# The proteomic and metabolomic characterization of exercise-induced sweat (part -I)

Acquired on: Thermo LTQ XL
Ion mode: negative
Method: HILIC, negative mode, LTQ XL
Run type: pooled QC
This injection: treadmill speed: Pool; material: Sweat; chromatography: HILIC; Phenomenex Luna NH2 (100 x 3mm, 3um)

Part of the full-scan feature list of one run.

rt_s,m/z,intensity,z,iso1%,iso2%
337,129.056,3.7e4,-,-,-
338,248.961,3.3e4,-,-,-
339,257.071,2.6e4,-,-,-
342,166.015,2.7e4,-,-,-
342,128.036,2.6e4,-,-,-
343,257.070,4.5e4,-,-,-
343,135.030,4.1e4,-,-,-
345,172.023,1.7e5,-,-,-
345,231.061,6.1e4,-,-,-
346,105.039,9.0e4,-,-,-
346,104.036,2.6e6,-,-,-
346,131.047,2.2e5,-,-,-
346,150.041,4.4e4,-,-,-
346,186.815,3.3e4,-,-,-
347,199.034,2.7e4,-,-,-
347,108.043,2.6e5,-,-,-
348,145.063,4.6e4,-,-,-
349,129.056,3.3e4,-,-,-
352,128.036,3.3e4,-,-,-
354,186.809,3.0e4,-,-,-
354,180.974,3.9e4,-,-,-
354,166.015,3.2e4,-,-,-
355,257.070,6.6e4,-,-,-
355,193.054,3.1e4,-,-,-
356,100.961,2.2e4,-,-,-
357,128.036,2.8e4,-,-,-
358,186.804,2.6e4,-,-,-
359,166.015,3.0e4,-,-,-
360,121.030,4.8e4,-,-,-
361,248.962,3.3e4,-,-,-
363,128.036,5.0e4,-,-,-
364,265.094,4.1e4,-,-,-
365,180.974,2.3e4,-,-,-
365,166.015,3.2e4,-,-,-
366,108.043,3.4e4,-,-,-
366,115.041,3.4e4,-,-,-
367,123.062,3.8e4,-,-,-
369,137.010,2.4e4,-,-,-
369,100.962,2.2e4,-,-,-
370,121.030,4.1e4,-,-,-
